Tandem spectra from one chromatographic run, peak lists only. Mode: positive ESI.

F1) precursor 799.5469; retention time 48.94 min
184.0189|132 / 337.2540|132 / 339.3558|206 / 363.3773|142 / 365.3664|136 / 443.3389|55 / 457.3022|78 / 461.2719|307 / 475.3150|348 / 489.3354|64 / 627.6328|439 / 645.7229|83 / 701.7480|247 / 707.6017|62 / 712.5770|78 / 725.5719|56 / 740.5990|262 / 741.6326|84 / 743.6847|106 / 763.7249|121 / 781.6736|999 / 782.8029|42

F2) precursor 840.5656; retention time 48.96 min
184.0862|234 / 459.3232|97 / 463.2687|479 / 476.3402|101 / 477.3164|145 / 478.4009|134 / 485.3243|549 / 500.3274|95 / 501.3354|132 / 502.5396|179 / 503.3067|163 / 504.2389|173 / 633.7232|81 / 655.6628|636 / 700.4995|166 / 725.7836|202 / 728.4900|87 / 755.7179|96 / 781.6287|232 / 782.7715|226 / 822.7024|999 / 823.8538|329

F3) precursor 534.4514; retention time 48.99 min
260.2891|104 / 279.3515|76 / 321.2350|75 / 332.2659|73 / 333.3235|93 / 364.4327|126 / 401.2192|86 / 417.9956|73 / 423.2299|209 / 435.4576|127 / 447.3928|123 / 450.5062|78 / 474.5063|128 / 475.2695|198 / 478.4142|85 / 479.3162|375 / 498.5312|95 / 499.2429|89 / 516.6198|999 / 517.4666|750 / 518.1814|137 / 525.4100|155

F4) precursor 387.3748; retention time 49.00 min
97.0580|83 / 104.9921|160 / 111.1465|46 / 123.1174|63 / 137.1439|44 / 249.2317|147 / 267.2414|999 / 369.4214|136

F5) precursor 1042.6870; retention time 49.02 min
538.6617|125 / 556.6382|999 / 718.6997|200 / 880.6267|341 / 1024.9032|56

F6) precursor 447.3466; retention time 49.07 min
85.0943|175 / 99.0967|161 / 141.1086|638 / 287.9654|41 / 289.1353|999 / 307.1831|254

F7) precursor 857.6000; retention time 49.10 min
184.0728|132 / 265.0084|42 / 283.0184|999 / 284.0217|164 / 576.5053|198 / 598.4868|42

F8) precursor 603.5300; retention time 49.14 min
245.2497|93 / 246.2527|134 / 247.1839|154 / 263.2320|135 / 264.2049|183 / 265.2667|345 / 266.2325|331 / 267.3230|139 / 319.1836|121 / 320.2449|272 / 321.2752|305 / 322.3073|133 / 323.3753|133 / 339.3354|444 / 340.2640|889 / 341.2607|655 / 529.5775|173 / 545.3317|156 / 547.4680|132 / 571.6005|85 / 585.5151|999 / 586.5227|368

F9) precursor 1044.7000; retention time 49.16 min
106.8948|256 / 123.0770|191 / 316.2963|158 / 667.7868|199 / 714.2271|177 / 772.2651|186 / 882.5925|999 / 883.6016|492 / 899.7535|205 / 1040.2386|232

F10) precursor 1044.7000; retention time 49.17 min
538.7093|100 / 539.6487|135 / 540.6060|83 / 556.6102|537 / 557.5844|634 / 558.5618|543 / 718.6719|113 / 719.7034|98 / 720.7231|209 / 880.8583|61 / 881.8368|152 / 882.7229|999 / 883.7819|231 / 1026.7559|136

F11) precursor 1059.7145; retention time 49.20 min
498.2131|398 / 572.8638|728 / 657.4890|411 / 724.5190|522 / 735.9596|710 / 745.8462|397 / 746.6729|516 / 763.6470|380 / 774.9011|414 / 815.4818|316 / 880.5635|520 / 885.4894|446 / 897.6915|365 / 898.9521|847 / 905.8350|627 / 919.6621|431 / 939.8949|463 / 985.1384|546 / 999.7661|618 / 1001.4866|678 / 1027.7642|999 / 1041.7067|885

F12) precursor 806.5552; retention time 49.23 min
184.0242|362 / 535.4855|78 / 563.4547|158 / 604.4308|47 / 605.5446|40 / 619.5793|296 / 632.5198|100 / 646.5228|136 / 647.4961|999 / 648.4763|330 / 664.5148|85 / 674.4893|63 / 675.5142|324 / 676.5422|552 / 692.6063|249 / 747.6296|60 / 760.6702|224 / 788.5576|111

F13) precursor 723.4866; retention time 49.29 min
146.9816|341 / 184.0731|719 / 185.0765|83 / 500.4805|64 / 540.4750|999 / 664.4660|83

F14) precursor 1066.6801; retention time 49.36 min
902.8005|178 / 903.7670|999 / 904.7512|515 / 905.7231|102

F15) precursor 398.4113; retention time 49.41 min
199.1051|70 / 299.2320|751 / 338.4106|238 / 362.3239|53 / 370.3915|126 / 380.4312|999 / 381.3666|287

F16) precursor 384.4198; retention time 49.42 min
212.2035|171 / 216.1723|15 / 268.2773|15 / 296.3670|12 / 324.3148|14 / 356.3852|70 / 366.3798|268 / 367.2653|34 / 384.4244|999

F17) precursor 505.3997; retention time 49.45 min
125.1236|110 / 181.1208|73 / 210.1603|46 / 228.2678|109 / 245.2571|70 / 282.2763|88 / 283.2002|85 / 309.3300|90 / 344.2722|51 / 358.1898|60 / 359.4158|69 / 385.4389|119 / 391.3712|81 / 409.4425|87 / 420.9820|133 / 431.4788|55 / 445.4170|89 / 463.7894|157 / 471.5286|52 / 487.5631|999 / 489.2155|133

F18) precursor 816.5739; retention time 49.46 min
184.0823|348 / 379.3684|59 / 631.7195|999 / 654.3412|45 / 731.6614|40 / 742.5776|77 / 746.6906|42 / 798.5762|254 / 799.7322|326

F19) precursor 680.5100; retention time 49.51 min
184.0730|999 / 185.0767|287 / 186.0774|127

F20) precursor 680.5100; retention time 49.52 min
183.9992|999 / 185.0059|319 / 186.0005|117

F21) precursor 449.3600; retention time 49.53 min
85.0639|232 / 99.1118|250 / 100.1173|115 / 123.1229|40 / 141.0839|703 / 142.1137|566 / 143.1286|150 / 149.0958|45 / 289.0811|386 / 290.1414|999 / 291.1624|972 / 308.2479|153 / 309.2762|238 / 403.4910|44 / 431.4847|440 / 432.4673|41

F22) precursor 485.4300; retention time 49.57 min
105.0378|273 / 120.9667|671 / 121.9309|318 / 149.0593|717 / 165.1917|285 / 181.9883|295 / 260.7652|252 / 306.3035|257 / 349.3349|291 / 365.3037|999 / 466.4954|352

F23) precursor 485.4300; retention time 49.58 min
149.0408|58 / 269.3312|66 / 281.1920|62 / 313.3742|97 / 325.2736|53 / 365.2330|242 / 373.3835|71 / 375.3053|80 / 385.3914|47 / 387.4208|350 / 424.7724|52 / 425.4972|193 / 427.4234|212 / 429.3221|81 / 439.5084|47 / 449.4105|136 / 450.3232|57 / 453.4661|67 / 454.4799|106 / 466.5398|446 / 467.4478|999 / 468.4280|443

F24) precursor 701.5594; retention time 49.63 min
184.0281|999 / 184.9932|110 / 642.5124|41 / 684.6066|101

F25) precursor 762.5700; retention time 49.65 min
184.0129|823 / 185.0157|165 / 186.0188|67 / 496.2807|42 / 575.5961|131 / 576.5419|158 / 577.5708|999 / 603.6190|68 / 621.6033|791 / 703.6292|71 / 704.5745|290 / 744.6096|233 / 745.6185|53

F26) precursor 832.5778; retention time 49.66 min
184.1466|369 / 258.1858|108 / 281.0687|87 / 355.1157|388 / 503.1415|93 / 561.4250|81 / 575.6183|215 / 645.6669|165 / 647.5692|352 / 672.6799|218 / 673.5764|999 / 674.6106|545 / 700.7021|94 / 701.5754|289 / 702.5453|534 / 718.6508|202 / 745.7357|99 / 750.6909|111 / 773.6418|71 / 786.7051|219 / 814.6478|263 / 815.7791|194

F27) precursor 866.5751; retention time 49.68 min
287.0546|171 / 485.3023|305 / 552.7045|821 / 553.7307|999 / 575.5309|101 / 606.6479|188 / 609.7535|99 / 610.4663|145 / 659.7971|267 / 667.6362|100 / 681.9281|145 / 740.6058|101 / 779.7495|351 / 781.7294|92 / 792.6559|101 / 806.7129|270 / 807.8127|343 / 808.9625|136 / 810.7268|116 / 824.8739|92 / 848.7513|808 / 849.7281|568

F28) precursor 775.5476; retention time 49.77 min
184.0730|999 / 185.0767|128 / 339.2887|104

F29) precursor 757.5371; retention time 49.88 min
184.0600|50 / 280.9448|69 / 339.2984|999 / 419.2825|79 / 429.1700|63 / 503.2332|97 / 683.6553|104 / 698.5767|57 / 739.5988|755

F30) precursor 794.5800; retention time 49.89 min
183.9992|837 / 313.3899|386 / 339.2923|363 / 464.2917|263 / 537.3693|202 / 607.5006|436 / 622.6494|279 / 635.5702|592 / 636.6172|941 / 649.1392|354 / 650.4197|999 / 653.6324|214 / 663.7010|317 / 664.5178|572 / 680.5142|249 / 734.3793|156 / 735.6044|621 / 736.7975|266 / 748.6355|326 / 764.4469|154 / 776.7128|974 / 777.7733|238

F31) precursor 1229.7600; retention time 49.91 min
587.3712|304 / 588.7162|167 / 605.6775|227 / 623.3364|183 / 677.6671|144 / 705.2820|229 / 821.8545|130 / 829.8779|180 / 878.5690|369 / 891.3727|184 / 930.7998|172 / 938.7784|999 / 954.7399|325 / 1001.6765|160 / 1050.9097|134 / 1099.6716|150 / 1101.6973|252 / 1157.4956|363 / 1169.0259|180 / 1170.8536|373 / 1173.5099|302 / 1212.0590|956

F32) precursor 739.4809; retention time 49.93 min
154.9612|140 / 184.0634|404 / 185.1088|47 / 210.9798|173 / 247.2963|151 / 265.2571|686 / 285.2669|116 / 303.2682|607 / 321.3107|160 / 339.3782|43 / 401.2847|281 / 419.3620|264 / 457.4001|230 / 475.3453|259 / 529.6276|123 / 603.6377|999 / 679.6578|42 / 680.6144|138 / 683.6531|85 / 721.5696|129

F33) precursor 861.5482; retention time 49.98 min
127.0804|69 / 133.0859|73 / 149.0142|63 / 184.0732|353 / 252.2682|281 / 253.2719|123 / 264.2684|999 / 265.2719|517 / 267.1048|59 / 282.2800|137 / 337.7563|63 / 445.4322|58 / 518.4964|117 / 519.4985|229 / 521.5126|88 / 527.5726|61 / 565.1647|57 / 598.7041|62 / 654.6606|70 / 775.4789|72

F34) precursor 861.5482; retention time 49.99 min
264.2975|73 / 265.3094|73 / 518.6024|341 / 519.6064|999 / 520.5562|69 / 521.6418|241 / 523.2899|43 / 536.6001|251 / 537.5342|823 / 601.5703|434 / 676.8018|53 / 699.7113|93 / 730.6815|81 / 801.4839|67 / 843.0609|50 / 843.7633|326 / 844.7363|156

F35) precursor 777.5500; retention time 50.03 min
184.0191|719 / 185.1706|115 / 339.2996|515 / 340.2864|729 / 341.3637|335 / 420.3167|96 / 496.4135|47 / 497.3768|91 / 522.4327|86 / 523.3406|67 / 592.0050|52 / 592.7085|254 / 605.6122|107 / 679.7186|78 / 690.7894|63 / 701.5806|71 / 717.5576|103 / 718.5706|270 / 719.5765|94 / 741.6488|195 / 759.5583|999 / 760.5082|231

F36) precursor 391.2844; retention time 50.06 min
71.0977|136 / 113.1005|352 / 148.9950|999 / 166.9705|173 / 251.0660|50 / 261.0529|231 / 279.1420|985 / 373.3691|78

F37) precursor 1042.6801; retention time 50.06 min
498.3841|102 / 536.6036|90 / 537.8903|70 / 538.6994|239 / 555.5211|45 / 556.6049|738 / 718.5958|142 / 879.5240|62 / 880.8630|366 / 983.0490|44 / 1022.6525|46 / 1024.7540|999 / 1029.1130|62

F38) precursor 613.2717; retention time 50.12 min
239.2424|455 / 339.9855|200 / 357.1181|51 / 358.0928|47 / 594.7827|55 / 596.2140|999

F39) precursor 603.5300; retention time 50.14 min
135.1241|67 / 137.1186|50 / 149.0813|72 / 163.1699|58 / 165.1422|50 / 177.1823|66 / 247.2083|280 / 263.2845|51 / 265.1997|999 / 266.1910|78 / 320.2382|59 / 321.2970|379 / 339.3066|147 / 340.3733|177 / 341.4131|149 / 346.3979|66 / 347.3707|85 / 529.5500|231 / 545.6479|71 / 547.5256|71 / 585.5394|267 / 586.4403|97

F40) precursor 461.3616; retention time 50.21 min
85.0849|393 / 99.0743|523 / 141.0934|999 / 148.9679|131 / 155.1487|428 / 167.0372|83 / 289.1611|915 / 303.0941|581 / 307.2075|872 / 321.2289|923 / 405.2944|84 / 442.5381|57 / 443.4008|270 / 444.3455|63

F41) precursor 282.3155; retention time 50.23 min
156.0677|51 / 176.1485|50 / 212.1721|54 / 247.2750|633 / 264.2548|383 / 265.2967|999

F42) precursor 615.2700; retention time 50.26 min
239.1732|324 / 240.2456|78 / 241.2460|57 / 340.1140|61 / 341.9948|113 / 596.4391|120 / 597.7053|416 / 598.3319|999

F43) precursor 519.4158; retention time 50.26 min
264.2874|999 / 265.2539|544 / 272.3124|53 / 273.2436|72 / 461.4876|64 / 463.3950|87 / 483.4474|57 / 491.5255|48 / 500.9401|72 / 501.5807|567 / 502.3648|59 / 503.2570|45

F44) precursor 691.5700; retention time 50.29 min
184.0393|999 / 185.0086|334 / 186.0229|125 / 673.6533|160

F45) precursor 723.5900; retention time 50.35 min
184.0730|999 / 185.0767|252 / 186.0775|105 / 540.4749|45 / 664.4659|43

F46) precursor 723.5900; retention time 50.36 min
184.0151|999 / 184.9890|271 / 185.9728|86 / 664.5144|120 / 705.6564|81

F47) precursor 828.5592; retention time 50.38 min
184.0471|857 / 457.2468|48 / 472.2777|241 / 476.5095|58 / 546.5011|97 / 587.7783|47 / 598.5884|66 / 607.6851|47 / 643.6609|118 / 661.6080|48 / 674.6116|90 / 705.7111|74 / 706.5690|44 / 754.6233|190 / 768.5398|159 / 770.7617|115 / 782.5895|79 / 784.8113|68 / 792.6813|107 / 793.8553|66 / 810.7620|999 / 811.7374|246

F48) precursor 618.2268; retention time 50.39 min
182.1666|70 / 280.1454|798 / 311.2498|47 / 319.3641|52 / 339.3522|519 / 364.3055|48 / 446.3615|53 / 488.4933|58 / 529.6362|51 / 543.5400|75 / 544.4094|100 / 547.2874|116 / 557.6024|67 / 558.5728|115 / 575.5175|66 / 581.5479|116 / 582.3806|70 / 583.3660|87 / 586.8801|68 / 599.4890|299 / 600.5035|999 / 601.4289|318

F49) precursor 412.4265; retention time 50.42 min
94.0524|64 / 94.0547|62 / 102.0550|461 / 104.1149|92 / 125.1039|84 / 147.1140|78 / 159.0163|74 / 189.0161|247 / 207.8785|89 / 235.0919|83 / 235.1111|67 / 263.1096|71 / 301.1407|999 / 326.3382|90 / 328.3375|82 / 356.3900|131 / 362.8017|86 / 366.3717|202 / 394.4039|490 / 403.3633|88

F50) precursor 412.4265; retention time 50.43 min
167.2075|41 / 301.2230|127 / 376.1494|50 / 394.4652|999

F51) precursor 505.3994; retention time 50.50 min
118.1253|61 / 184.0985|58 / 238.2077|79 / 248.2994|61 / 265.2865|47 / 281.3051|121 / 283.1726|142 / 295.2962|69 / 307.3297|80 / 338.3698|80 / 343.2158|47 / 347.4167|63 / 408.4467|58 / 419.4362|77 / 421.7941|72 / 430.5193|60 / 447.4751|126 / 459.4148|75 / 463.2666|58 / 464.3832|101 / 473.3506|45 / 487.5441|999

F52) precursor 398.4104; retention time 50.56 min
97.1020|252 / 121.0929|175 / 192.2296|205 / 199.0722|246 / 213.0690|187 / 224.7478|246 / 325.3960|193 / 368.3883|290 / 370.4041|999 / 380.3872|930

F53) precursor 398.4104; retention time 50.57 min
199.1420|129 / 255.0848|45 / 299.2032|999 / 300.3319|73 / 369.3780|56 / 370.4373|335 / 380.4191|641 / 381.4492|196

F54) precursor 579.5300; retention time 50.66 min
123.0829|96 / 135.0479|105 / 137.0827|88 / 149.1290|83 / 151.1012|98 / 163.1500|57 / 165.1212|81 / 222.1601|57 / 239.1958|464 / 240.2016|409 / 247.2021|199 / 248.2247|237 / 265.2155|954 / 266.2147|999 / 267.2429|114 / 321.2582|308 / 322.2803|507 / 323.3216|76 / 504.5388|335 / 505.5539|87 / 522.6421|67 / 561.5672|87

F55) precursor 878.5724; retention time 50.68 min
266.2585|91 / 339.4039|607 / 340.3877|144 / 540.3603|98 / 570.6173|114 / 579.5637|94 / 596.1658|119 / 621.3425|157 / 679.5988|204 / 734.6169|96 / 757.3561|111 / 758.5865|166 / 761.6312|164 / 791.4325|221 / 800.7072|120 / 802.8317|108 / 818.6353|276 / 819.6647|123 / 820.9819|357 / 843.7491|91 / 860.7123|999 / 861.7196|528

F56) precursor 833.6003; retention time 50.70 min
183.9864|80 / 281.0796|93 / 282.0410|60 / 283.0629|154 / 339.3607|99 / 355.0755|75 / 356.1177|84 / 477.3876|54 / 495.4004|999 / 562.4894|70 / 634.6416|50 / 646.5511|103 / 648.7239|63 / 663.5345|65 / 673.5359|142 / 674.4806|374 / 675.5059|45 / 702.2261|82 / 703.6282|61 / 787.7004|92 / 815.6907|623 / 816.6273|74

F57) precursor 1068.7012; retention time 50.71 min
564.6729|212 / 582.6147|999 / 744.5688|317 / 905.8329|55 / 906.8015|214 / 1050.7582|153

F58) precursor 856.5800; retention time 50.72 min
184.0907|150 / 262.1290|140 / 275.2581|124 / 356.1499|207 / 528.7234|94 / 532.6345|183 / 577.5723|237 / 596.7766|94 / 597.5880|172 / 600.2772|97 / 644.6340|104 / 661.6199|95 / 671.7216|530 / 697.6263|155 / 724.7269|124 / 741.7378|209 / 780.8856|146 / 796.7489|339 / 797.7207|143 / 810.5743|100 / 838.7653|999 / 839.5972|445

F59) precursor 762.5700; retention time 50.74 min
184.0530|999 / 185.0083|325 / 186.0311|110 / 475.3973|53 / 496.4735|40 / 506.4306|45 / 575.6994|119 / 576.6549|116 / 577.6129|841 / 578.5273|62 / 621.7661|86 / 704.6558|494 / 726.8093|47 / 727.6569|48 / 744.6877|449 / 745.7059|140

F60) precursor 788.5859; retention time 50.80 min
184.0306|870 / 185.0763|72 / 601.6447|65 / 602.6482|182 / 603.6187|999 / 730.6218|360 / 770.6777|139

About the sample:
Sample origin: Homo sapiens
Acquired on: LTQ Orbitrap Velos
Preparation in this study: MPLEx chloroform/methanol extraction of cells; lipid (organic) phase dried and analysed by reversed-phase LC-MS/MS on LTQ Orbitrap Velos, positive mode, HSS T3 column.
Study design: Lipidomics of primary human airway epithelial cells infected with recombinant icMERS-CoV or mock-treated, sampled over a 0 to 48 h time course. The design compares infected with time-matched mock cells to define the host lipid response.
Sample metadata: method: lipidomics, positive mode, LC-MS/MS, LTQ Orbitrap Velos; material: primary human airway epithelial cells; time: 0 h; treatment: icMERS-CoV infection; extract: MPLEx chloroform/methanol, lipid phase
Data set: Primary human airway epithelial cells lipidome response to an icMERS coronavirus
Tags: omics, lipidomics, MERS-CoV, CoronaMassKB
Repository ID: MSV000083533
